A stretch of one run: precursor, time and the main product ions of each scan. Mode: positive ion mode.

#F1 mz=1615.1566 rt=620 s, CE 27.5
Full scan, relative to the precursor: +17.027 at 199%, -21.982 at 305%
<mz>142.167 146.982 153.408 171.572 184.074 224.910 284.092 476.289 597.485 673.517 674.526 740.754 797.512 856.581</mz>
<intensity>18 76 15 16 79 18 19 24 32 100 76 25 47 36</intensity>

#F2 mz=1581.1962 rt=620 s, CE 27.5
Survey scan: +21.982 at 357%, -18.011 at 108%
<mz>129.818 146.982 176.941 184.074 185.077 199.538 243.305 298.986 324.914 518.493 572.983 673.521 674.524 1084.299</mz>
<intensity>3 8 4 100 14 4 4 5 4 5 5 18 11 6</intensity>

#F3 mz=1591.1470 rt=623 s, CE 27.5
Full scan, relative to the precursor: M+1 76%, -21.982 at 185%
<mz>146.982 184.074 551.506 573.485 574.487 673.518 674.522 697.482 698.483 756.552 797.512 798.514 856.583 857.589</mz>
<intensity>89 19 25 46 26 100 63 32 20 35 37 34 22 23</intensity>

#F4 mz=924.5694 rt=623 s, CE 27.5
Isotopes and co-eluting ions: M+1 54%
<mz>71.073 86.097 91.949 91.955 146.982 513.237 651.538 673.402 673.519 673.638 797.512 856.585</mz>
<intensity>3 24 9 3 42 4 12 3 100 2 33 14</intensity>

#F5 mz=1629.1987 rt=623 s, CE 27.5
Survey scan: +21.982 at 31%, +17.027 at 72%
<mz>146.982 184.074 185.077 573.493 611.506 649.521 673.519 674.522 697.476 795.602 797.510 798.516 856.586 1354.810</mz>
<intensity>17 100 6 5 5 6 28 17 4 4 9 6 9 4</intensity>

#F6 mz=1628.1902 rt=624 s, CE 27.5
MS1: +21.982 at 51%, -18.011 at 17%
<mz>146.982 184.074 506.954 536.084 589.519 599.781 611.502 651.539 673.519 711.364 735.492 756.553 797.516 856.582</mz>
<intensity>14 100 5 3 3 3 5 4 24 4 6 5 8 7</intensity>

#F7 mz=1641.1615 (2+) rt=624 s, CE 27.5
<mz>623.507 624.507 673.518 674.522 697.478 747.500 756.556 757.559 797.512 798.513 806.573 856.585 857.592 2384.130</mz>
<intensity>14 9 100 49 10 9 25 9 53 32 12 70 31 8</intensity>

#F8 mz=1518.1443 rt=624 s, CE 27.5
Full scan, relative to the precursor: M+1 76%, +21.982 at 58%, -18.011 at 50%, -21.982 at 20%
<mz>115.538 119.725 146.982 184.074 249.337 287.965 328.276 783.570</mz>
<intensity>2 2 8 100 2 2 3 3</intensity>

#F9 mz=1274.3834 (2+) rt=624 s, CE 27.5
<mz>217.756 673.520 674.522 675.526 797.512 798.517 850.886 856.579 857.594 989.610 1322.256 1485.679 1697.617 2189.319</mz>
<intensity>6 100 56 12 52 31 7 30 21 7 7 7 8 8</intensity>

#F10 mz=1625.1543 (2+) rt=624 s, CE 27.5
<mz>282.514 504.333 507.169 521.190 673.517 674.524 697.479 756.553 797.511 798.534 856.588 857.591 1323.017 1675.645</mz>
<intensity>17 24 21 21 100 84 44 64 50 28 75 47 30 28</intensity>

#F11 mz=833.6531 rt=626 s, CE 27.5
<mz>86.097 146.982 184.074 650.521</mz>
<intensity>9 7 100 8</intensity>

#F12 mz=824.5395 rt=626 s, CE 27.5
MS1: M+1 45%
<mz>86.097 91.951 146.982 184.074 185.078 186.078 222.015 441.241 485.913 551.505 573.486 697.479 709.113 756.556</mz>
<intensity>33 12 100 89 13 4 5 5 3 31 48 34 4 24</intensity>

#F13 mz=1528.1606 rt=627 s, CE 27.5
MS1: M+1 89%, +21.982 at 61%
<mz>146.982 148.213 166.328 184.074 198.090 306.054 355.402 573.487 611.504 697.468 707.506 721.436 755.620 756.547</mz>
<intensity>16 2 2 100 4 2 2 3 4 3 3 3 3 3</intensity>

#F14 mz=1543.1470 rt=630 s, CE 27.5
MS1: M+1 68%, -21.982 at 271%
<mz>146.982 184.074 198.090 441.237 467.255 468.256 577.521 578.524 599.503 600.505 723.496 724.500 782.569 783.572</mz>
<intensity>100 26 9 2 4 2 25 16 69 41 43 27 42 30</intensity>

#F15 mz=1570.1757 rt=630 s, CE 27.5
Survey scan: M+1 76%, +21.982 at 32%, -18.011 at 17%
<mz>125.000 184.074 185.078 760.586 810.601</mz>
<intensity>3 100 3 2 2</intensity>

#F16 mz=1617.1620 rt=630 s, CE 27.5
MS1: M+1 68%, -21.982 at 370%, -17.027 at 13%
<mz>146.982 198.089 577.523 599.501 600.507 673.518 674.526 723.492 724.503 782.571 797.515 798.517 856.594 857.586</mz>
<intensity>72 17 20 64 20 100 61 34 22 32 38 23 16 17</intensity>

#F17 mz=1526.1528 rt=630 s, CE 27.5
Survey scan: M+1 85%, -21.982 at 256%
<mz>146.982 184.074 185.077 359.428 368.220 561.527 573.488 577.516 599.499 692.627 707.504 723.490 766.576 782.570</mz>
<intensity>34 100 7 6 6 6 6 8 19 5 28 10 11 12</intensity>

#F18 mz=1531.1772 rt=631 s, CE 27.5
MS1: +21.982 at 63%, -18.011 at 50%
<mz>125.000 146.982 184.074 185.078 198.089 577.519 599.503 600.508 723.492 724.497 760.576 782.569 783.576</mz>
<intensity>2 16 100 5 4 3 10 5 5 4 2 6 4</intensity>

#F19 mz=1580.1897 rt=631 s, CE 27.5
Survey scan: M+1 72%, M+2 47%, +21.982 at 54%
<mz>146.982 184.074 198.090 577.522 578.525 599.505 600.507 673.518 674.518 723.495 724.494 782.572 783.574 797.515</mz>
<intensity>39 100 6 15 6 33 15 16 12 23 7 18 10 6</intensity>

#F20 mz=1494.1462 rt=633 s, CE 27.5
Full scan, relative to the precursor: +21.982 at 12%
<mz>125.000 184.074 734.575 760.585</mz>
<intensity>3 100 2 3</intensity>

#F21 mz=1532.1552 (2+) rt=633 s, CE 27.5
<mz>478.333 504.347 577.520 578.527 599.504 600.505 723.496 724.498 760.588 761.592 782.569 783.571 784.576 1532.157</mz>
<intensity>12 19 21 11 71 24 67 28 45 24 100 48 9 9</intensity>

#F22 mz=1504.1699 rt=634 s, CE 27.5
<mz>125.000 184.074 185.077</mz>
<intensity>3 100 6</intensity>

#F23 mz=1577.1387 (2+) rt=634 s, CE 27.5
<mz>577.522 599.504 600.507 602.072 723.497 724.498 782.570 783.574 784.577 836.035 878.418 1213.240 2516.139 2667.282</mz>
<intensity>22 51 22 6 55 27 100 47 11 6 7 7 7 8</intensity>

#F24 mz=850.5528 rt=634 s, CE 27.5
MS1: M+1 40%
<mz>86.097 91.951 106.940 146.982 184.074 185.078 350.176 551.111 577.523 599.504 627.068 634.176 723.496 782.564</mz>
<intensity>31 22 5 100 47 5 5 5 35 70 5 5 30 31</intensity>

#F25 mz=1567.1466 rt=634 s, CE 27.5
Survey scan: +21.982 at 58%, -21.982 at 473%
<mz>146.982 184.074 194.456 292.808 376.033 462.237 599.506 600.505 649.513 681.036 723.502 782.572 877.209 939.128</mz>
<intensity>86 100 12 14 17 19 59 21 20 20 26 51 21 19</intensity>

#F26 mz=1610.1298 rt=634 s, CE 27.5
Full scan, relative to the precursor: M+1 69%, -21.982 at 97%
<mz>146.982 184.074 283.012 320.298 343.913 400.109 405.129 487.302 577.521 599.501 600.515 723.500 782.571 783.572</mz>
<intensity>62 52 11 11 10 10 11 14 20 100 13 61 73 16</intensity>

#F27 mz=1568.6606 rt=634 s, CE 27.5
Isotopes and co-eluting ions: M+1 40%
<mz>146.982 184.074 185.077 198.089 577.523 599.503 600.512 603.540 625.516 723.499 724.502 749.515 782.572 808.585</mz>
<intensity>29 100 4 6 7 17 8 5 12 13 5 8 10 5</intensity>

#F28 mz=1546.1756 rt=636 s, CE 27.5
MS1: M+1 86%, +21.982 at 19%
<mz>125.000 184.074 760.589 786.602</mz>
<intensity>3 100 2 3</intensity>

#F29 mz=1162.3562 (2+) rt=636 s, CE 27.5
<mz>198.090 467.254 577.521 578.524 599.503 600.507 723.496 724.498 782.569 783.572</mz>
<intensity>4 5 33 9 100 22 69 20 92 29</intensity>

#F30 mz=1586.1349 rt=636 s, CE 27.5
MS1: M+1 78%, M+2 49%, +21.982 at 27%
<mz>125.000 146.981 184.074 577.522 599.510 723.492 760.598 782.570</mz>
<intensity>2 2 100 2 5 3 4 2</intensity>

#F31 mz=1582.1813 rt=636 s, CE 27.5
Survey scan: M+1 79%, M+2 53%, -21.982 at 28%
<mz>125.000 146.982 184.074 185.077 198.089 507.247 507.335 599.501 600.511 699.945 762.850 822.606 894.607</mz>
<intensity>4 5 100 2 2 3 2 4 2 2 2 3 2</intensity>

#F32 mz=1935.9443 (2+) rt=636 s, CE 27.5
<mz>577.521 599.503 600.506 625.520 723.496 724.500 749.509 774.606 782.570 783.573 808.584 809.584 1542.168 1543.158</mz>
<intensity>16 54 20 13 56 16 12 5 100 32 26 9 5 6</intensity>

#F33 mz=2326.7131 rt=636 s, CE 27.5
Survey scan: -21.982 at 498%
<mz>184.074 198.090 577.525 599.502 600.509 677.895 716.138 723.496 724.504 782.569 783.578 784.577 1013.081 2272.788</mz>
<intensity>74 16 32 93 33 9 10 60 30 100 42 15 14 12</intensity>

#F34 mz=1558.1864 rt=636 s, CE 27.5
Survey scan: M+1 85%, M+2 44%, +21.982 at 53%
<mz>125.000 146.982 162.956 184.074 185.078 198.089 366.838 592.866 599.499 600.511 706.275 715.950 739.470 1062.015</mz>
<intensity>3 5 4 100 2 4 2 2 4 3 2 2 5 3</intensity>

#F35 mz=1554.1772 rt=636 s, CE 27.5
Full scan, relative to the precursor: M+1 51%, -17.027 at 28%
<mz>125.000 132.708 146.982 181.317 184.074 184.654 185.077 224.584 234.412 249.337 278.770 361.957 782.578 1497.203</mz>
<intensity>3 2 7 2 100 2 3 2 4 3 3 3 6 5</intensity>

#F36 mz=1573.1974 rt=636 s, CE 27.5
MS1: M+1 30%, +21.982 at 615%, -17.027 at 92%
<mz>125.000 146.981 184.074 185.077 408.700 548.400 577.522 599.504 600.512 615.001 672.132 723.500 782.573 1010.467</mz>
<intensity>3 7 100 14 3 3 3 6 4 3 3 6 4 3</intensity>

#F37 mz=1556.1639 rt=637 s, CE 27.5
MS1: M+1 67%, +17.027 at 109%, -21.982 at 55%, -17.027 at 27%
<mz>146.982 184.074 198.089 577.525 599.504 600.511 625.517 626.518 723.497 724.503 749.514 782.569 783.578 808.587</mz>
<intensity>61 100 8 14 62 21 13 9 32 16 15 40 13 14</intensity>

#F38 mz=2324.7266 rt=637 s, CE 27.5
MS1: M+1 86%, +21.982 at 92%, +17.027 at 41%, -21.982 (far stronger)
<mz>184.074 198.089 266.830 577.522 580.698 599.503 600.507 723.495 724.497 782.573 783.575 1052.327 1636.016 1797.769</mz>
<intensity>100 15 10 19 11 64 20 58 19 69 30 13 12 14</intensity>

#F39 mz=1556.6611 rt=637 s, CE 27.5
<mz>146.982 184.074 198.090 577.525 578.524 599.503 600.508 625.520 626.526 723.495 724.500 782.571 783.574 809.589</mz>
<intensity>64 100 10 18 11 58 26 19 15 27 14 30 17 8</intensity>

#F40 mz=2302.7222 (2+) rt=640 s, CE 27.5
<mz>577.521 578.522 599.503 600.506 723.496 724.499 774.603 782.569 783.572 1542.147 1543.155</mz>
<intensity>11 2 47 10 53 12 4 100 23 10 5</intensity>

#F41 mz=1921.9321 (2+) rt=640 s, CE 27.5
<mz>577.521 578.523 599.503 600.507 723.496 724.499 774.596 782.570 783.572 784.575 1542.148 1543.157</mz>
<intensity>16 4 59 13 55 17 3 100 31 3 8 5</intensity>

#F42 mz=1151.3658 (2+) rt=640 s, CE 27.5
<mz>184.074 286.940 364.237 504.346 599.505 600.506 640.670 723.496 760.585 782.568 783.581 791.575 862.840 1701.185</mz>
<intensity>100 7 6 15 25 9 7 19 11 23 7 7 7 8</intensity>

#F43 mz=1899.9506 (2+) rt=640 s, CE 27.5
<mz>392.606 609.526 615.838 680.493 716.275 723.502 760.588 761.594 782.569 1520.174 1521.156 2325.036 3397.979</mz>
<intensity>4 4 5 4 5 4 100 28 9 22 10 6 7</intensity>

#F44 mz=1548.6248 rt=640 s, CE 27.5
<mz>125.000 184.074 185.077 186.078</mz>
<intensity>3 100 12 2</intensity>

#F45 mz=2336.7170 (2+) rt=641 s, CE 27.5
<mz>577.523 599.504 600.511 723.495 724.495 774.606 782.569 783.572 784.575 920.703 1407.738 1542.139 2401.458</mz>
<intensity>14 44 23 58 14 5 100 34 10 5 6 9 6</intensity>

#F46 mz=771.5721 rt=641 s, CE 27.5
<mz>86.097 91.951 184.074 185.077</mz>
<intensity>3 2 100 13</intensity>

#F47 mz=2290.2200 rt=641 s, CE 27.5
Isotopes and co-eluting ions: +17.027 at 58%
<mz>184.074 198.089 577.521 599.503 600.507 723.497 724.515 782.567 783.578 828.735 1054.818 1166.518 1235.423 2174.151</mz>
<intensity>100 19 19 81 29 50 18 86 34 17 16 15 16 16</intensity>

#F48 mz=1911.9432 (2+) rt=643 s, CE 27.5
<mz>507.408 599.497 600.506 723.499 755.912 760.590 782.571 783.563 922.729 1451.768 1462.257 1838.125 2297.580 3135.564</mz>
<intensity>27 26 24 34 19 28 100 31 21 24 21 28 26 27</intensity>

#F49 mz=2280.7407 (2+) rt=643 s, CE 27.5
<mz>760.593 1201.321 2779.934</mz>
<intensity>100 34 33</intensity>

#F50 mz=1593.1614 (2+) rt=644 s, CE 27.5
<mz>577.519 578.525 599.503 600.507 649.519 650.521 723.496 724.499 773.512 774.512 782.570 783.572 832.586 833.589</mz>
<intensity>19 9 61 31 100 57 52 33 57 40 79 51 73 51</intensity>

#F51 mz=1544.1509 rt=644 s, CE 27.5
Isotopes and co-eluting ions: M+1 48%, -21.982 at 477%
<mz>125.000 146.982 184.074 577.521 578.525 599.503 600.505 601.511 723.496 724.503 725.512 782.568 783.574 784.578</mz>
<intensity>3 22 100 5 5 15 15 6 7 7 3 7 10 4</intensity>

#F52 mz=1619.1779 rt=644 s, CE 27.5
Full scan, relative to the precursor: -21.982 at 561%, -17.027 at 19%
<mz>146.982 184.074 198.090 625.521 626.523 649.519 650.523 749.516 750.512 773.511 774.514 809.580 832.583 833.588</mz>
<intensity>29 100 6 14 9 44 26 8 6 12 10 6 9 8</intensity>

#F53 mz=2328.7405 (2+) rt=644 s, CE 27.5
<mz>369.441 577.519 599.502 625.526 723.498 724.505 749.496 782.568 783.574 808.593 832.574 3876.178</mz>
<intensity>10 14 33 12 51 15 11 100 53 19 16 16</intensity>

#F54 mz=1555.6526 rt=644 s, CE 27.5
<mz>146.982 184.074 185.078 212.285 258.552 452.557 599.504 625.519 767.458 961.826</mz>
<intensity>7 100 5 2 2 3 8 4 3 4</intensity>

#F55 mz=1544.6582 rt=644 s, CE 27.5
<mz>125.000 146.982 184.074 599.504 600.506 601.513 723.492 724.506 782.570 783.572</mz>
<intensity>3 7 100 4 5 2 2 3 2 2</intensity>

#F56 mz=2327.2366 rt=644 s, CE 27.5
<mz>172.766 184.074 415.565 422.976 482.402 489.053 507.214 568.020 575.439 599.506 622.979 850.428 1455.521 2181.488</mz>
<intensity>20 100 27 25 25 29 51 26 26 40 32 30 36 35</intensity>

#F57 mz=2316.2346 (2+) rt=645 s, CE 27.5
<mz>426.012 599.481 709.476 2068.901 3356.843 3719.575</mz>
<intensity>67 71 68 81 100 97</intensity>

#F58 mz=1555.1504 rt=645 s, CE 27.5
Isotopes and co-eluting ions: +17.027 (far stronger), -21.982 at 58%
<mz>125.000 127.283 157.026 183.658 184.074 185.077 191.827 243.414 315.751 572.903 628.441 655.157 764.404</mz>
<intensity>5 2 2 3 100 6 3 3 3 4 4 4 4</intensity>

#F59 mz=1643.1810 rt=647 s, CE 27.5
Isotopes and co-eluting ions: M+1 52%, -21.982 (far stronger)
<mz>146.982 184.074 198.089 627.538 628.545 649.519 650.522 651.527 773.510 774.514 775.514 832.585 833.589 834.592</mz>
<intensity>36 50 8 8 7 88 100 29 26 34 13 19 23 12</intensity>

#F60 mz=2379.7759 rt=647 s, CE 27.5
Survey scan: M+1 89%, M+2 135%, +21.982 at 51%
<mz>184.074 198.090 205.838 237.542 498.377 599.504 649.524 650.519 687.810 723.499 754.823 773.510 832.585 1696.401</mz>
<intensity>100 4 3 3 4 5 11 5 4 6 5 5 9 5</intensity>

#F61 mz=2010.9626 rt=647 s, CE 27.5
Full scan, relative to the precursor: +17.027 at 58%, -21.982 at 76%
<mz>146.982 184.074 198.090 341.306 599.504 625.520 627.534 649.518 650.523 723.496 773.510 774.513 782.573 832.588</mz>
<intensity>26 100 10 7 12 7 6 79 18 8 32 11 11 30</intensity>

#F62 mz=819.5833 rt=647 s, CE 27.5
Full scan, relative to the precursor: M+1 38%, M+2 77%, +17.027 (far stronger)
<mz>91.948 91.954 184.074 780.206</mz>
<intensity>67 100 69 21</intensity>

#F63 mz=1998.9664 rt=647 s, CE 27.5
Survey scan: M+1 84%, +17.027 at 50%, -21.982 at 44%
<mz>146.982 184.074 198.090 531.851 599.505 649.516 650.528 723.495 724.504 773.513 774.517 782.572 832.595 1030.222</mz>
<intensity>26 100 12 9 18 77 20 15 10 28 14 16 34 9</intensity>

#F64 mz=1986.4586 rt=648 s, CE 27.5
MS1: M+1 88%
<mz>142.632 146.982 159.544 163.011 184.074 231.041 476.499 575.806 649.516 684.721 773.510 782.572 1337.113 1486.720</mz>
<intensity>5 11 5 6 100 6 8 9 25 12 14 11 12 10</intensity>

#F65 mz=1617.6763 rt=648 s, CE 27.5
<mz>146.982 184.074 198.090 292.976 599.505 627.538 649.521 650.524 723.503 773.513 832.588 833.589 837.268 1510.771</mz>
<intensity>38 37 8 7 13 9 100 22 13 35 31 15 8 9</intensity>

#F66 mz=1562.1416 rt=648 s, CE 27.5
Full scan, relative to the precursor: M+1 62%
<mz>112.425 148.501 184.074 240.044 278.569 281.335 290.474 551.148</mz>
<intensity>4 5 100 6 6 6 6 7</intensity>

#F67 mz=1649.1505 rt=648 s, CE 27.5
<mz>125.000 184.074 185.077 198.090 506.361 526.334</mz>
<intensity>3 100 11 3 2 2</intensity>

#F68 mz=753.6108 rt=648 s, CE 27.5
<mz>86.097 91.952 184.074</mz>
<intensity>5 6 100</intensity>

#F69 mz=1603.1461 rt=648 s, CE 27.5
<mz>125.000 134.864 184.074 185.077 199.679 203.196 222.590 223.419 227.489 283.213 399.997 975.225</mz>
<intensity>3 2 100 7 3 3 2 3 2 3 3 4</intensity>

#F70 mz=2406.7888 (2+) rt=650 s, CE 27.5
<mz>649.520 760.604 761.593 773.512 786.615 810.602 811.606 812.617 824.618 832.595 833.584 1620.188 1621.197 1622.223</mz>
<intensity>10 8 8 7 7 100 34 9 7 9 9 22 10 6</intensity>

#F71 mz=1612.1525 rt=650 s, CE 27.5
<mz>125.000 184.074 185.078</mz>
<intensity>3 100 5</intensity>

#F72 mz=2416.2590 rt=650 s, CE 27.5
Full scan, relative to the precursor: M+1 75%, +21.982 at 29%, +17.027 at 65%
<mz>184.074 198.089 577.523 599.504 625.517 627.537 649.519 650.518 773.509 782.574 808.592 810.605 832.584 833.588</mz>
<intensity>100 9 4 6 5 4 48 13 22 7 6 8 19 7</intensity>

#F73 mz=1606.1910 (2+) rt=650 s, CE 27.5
<mz>238.703 328.164 649.519 723.497 773.513 794.609 795.611 810.608 811.621 832.588 1115.659 1589.886</mz>
<intensity>19 20 100 27 50 38 32 50 37 64 25 29</intensity>

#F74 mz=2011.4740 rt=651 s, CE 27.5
<mz>146.982 184.074 185.078 198.090 599.507 625.527 627.534 649.519 650.526 723.493 773.512 782.577 810.609 832.585</mz>
<intensity>13 100 4 6 5 4 5 43 11 4 15 6 4 18</intensity>

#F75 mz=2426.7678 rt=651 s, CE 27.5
<mz>176.286 184.074 185.078 198.090 228.409 357.849 506.364 649.520 650.518 773.516 774.521 810.605 832.591 1810.384</mz>
<intensity>3 100 4 10 3 4 5 27 6 10 5 6 13 6</intensity>

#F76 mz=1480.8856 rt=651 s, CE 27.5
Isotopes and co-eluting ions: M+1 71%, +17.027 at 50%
<mz>126.055 138.056 144.066 151.899 186.077 204.087 261.887 262.254 264.269 290.084 460.907 942.706 1272.794</mz>
<intensity>24 17 12 10 45 100 12 25 37 13 14 15 18</intensity>

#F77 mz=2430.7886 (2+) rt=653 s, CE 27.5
<mz>649.520 650.520 651.527 773.512 774.514 808.580 810.603 811.607 824.623 832.585 833.588 834.589 1620.202 1621.198</mz>
<intensity>29 18 5 21 13 6 100 24 8 30 21 8 23 11</intensity>

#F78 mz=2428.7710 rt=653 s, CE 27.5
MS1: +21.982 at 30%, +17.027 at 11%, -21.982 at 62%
<mz>184.074 198.090 599.500 627.540 649.519 650.523 651.527 723.492 773.512 774.516 775.514 782.574 832.586 833.591</mz>
<intensity>43 10 11 8 100 38 6 7 45 19 5 7 43 22</intensity>

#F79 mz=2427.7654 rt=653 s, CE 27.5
<mz>184.074 198.090 341.306 599.506 627.537 649.519 650.521 723.496 773.511 774.512 782.574 810.608 832.586 833.593</mz>
<intensity>79 14 4 9 9 100 26 6 51 16 10 7 62 15</intensity>

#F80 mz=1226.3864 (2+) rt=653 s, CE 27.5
<mz>184.074 341.308 507.281 566.463 649.518 650.524 712.194 716.320 773.510 810.607 832.591 833.592 1214.924 1601.514</mz>
<intensity>100 6 6 8 67 17 6 5 36 12 34 11 6 7</intensity>

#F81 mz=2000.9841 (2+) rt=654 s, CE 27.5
<mz>649.519 650.527 760.593 810.601 811.603 812.612 832.589 1269.581 1387.661 1570.175 1571.190 1620.203 1621.174 2344.526</mz>
<intensity>10 8 20 100 39 10 9 8 8 11 12 16 9 8</intensity>

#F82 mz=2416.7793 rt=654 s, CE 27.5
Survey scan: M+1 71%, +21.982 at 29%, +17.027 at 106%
<mz>184.074 185.077 198.090 505.364 543.216 599.511 649.518 650.522 723.501 773.513 774.520 832.585 833.589 2302.123</mz>
<intensity>100 5 9 3 3 5 56 15 8 21 8 33 11 5</intensity>

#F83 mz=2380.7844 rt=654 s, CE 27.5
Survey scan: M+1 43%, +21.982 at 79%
<mz>165.268 175.729 184.074 216.333 233.239 298.571 485.844 833.589 1178.673 1978.513</mz>
<intensity>3 3 100 5 4 4 5 6 5 6</intensity>

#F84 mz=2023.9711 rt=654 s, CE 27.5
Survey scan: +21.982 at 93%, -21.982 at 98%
<mz>146.982 184.074 198.089 599.503 627.538 649.519 650.522 651.531 723.493 773.511 774.516 782.568 832.584 833.587</mz>
<intensity>30 49 12 14 11 100 47 11 7 38 22 7 37 21</intensity>

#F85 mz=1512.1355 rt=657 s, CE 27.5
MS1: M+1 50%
<mz>110.740 125.426 184.074 316.155 361.209 507.234 507.308 665.509 805.759 1158.400 1292.606</mz>
<intensity>5 5 100 5 5 7 6 5 6 6 6</intensity>

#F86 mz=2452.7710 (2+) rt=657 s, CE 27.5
<mz>341.306 489.239 627.539 649.519 650.523 773.512 774.515 824.618 832.585 833.588 834.592 1642.182 1643.184</mz>
<intensity>3 2 7 89 19 66 14 5 100 23 2 8 5</intensity>

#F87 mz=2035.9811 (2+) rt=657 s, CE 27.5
<mz>627.538 649.519 650.522 651.523 773.512 774.515 775.513 808.588 810.603 811.601 832.585 833.589 834.594 1642.180</mz>
<intensity>8 100 32 5 72 28 5 6 30 10 98 41 8 6</intensity>

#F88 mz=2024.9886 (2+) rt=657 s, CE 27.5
<mz>649.519 650.522 651.527 773.510 774.511 808.586 810.603 811.607 812.607 824.621 832.586 833.590 1620.200 1621.198</mz>
<intensity>20 13 5 12 8 5 100 36 4 4 20 13 15 12</intensity>

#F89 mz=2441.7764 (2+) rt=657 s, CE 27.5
<mz>625.520 627.536 649.519 650.522 651.530 773.512 774.515 808.585 810.599 832.586 833.589 834.592 1642.193 1643.165</mz>
<intensity>8 6 86 34 5 66 23 11 19 100 44 8 9 6</intensity>

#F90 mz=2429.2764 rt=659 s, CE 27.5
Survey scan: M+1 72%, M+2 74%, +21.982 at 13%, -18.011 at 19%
<mz>184.074 198.090 599.506 627.537 649.519 650.522 651.525 723.498 773.511 774.513 782.568 832.585 833.589 834.592</mz>
<intensity>23 13 13 7 100 56 7 7 44 21 9 53 24 10</intensity>

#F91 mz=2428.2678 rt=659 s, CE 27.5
<mz>184.074 198.090 599.508 625.521 627.538 649.519 650.520 651.531 723.498 773.512 774.519 782.578 832.585 833.593</mz>
<intensity>17 9 9 4 6 100 33 5 6 43 15 9 45 16</intensity>

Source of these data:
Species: Mus musculus
MS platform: Thermo Q Exactive Orbitrap
Study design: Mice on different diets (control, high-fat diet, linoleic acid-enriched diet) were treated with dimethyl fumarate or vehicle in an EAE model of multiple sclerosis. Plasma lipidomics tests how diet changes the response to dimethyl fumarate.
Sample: material: blood plasma; medium: high-fat diet; treatment: vehicle; sample source: Plasma; diet: HFD
Data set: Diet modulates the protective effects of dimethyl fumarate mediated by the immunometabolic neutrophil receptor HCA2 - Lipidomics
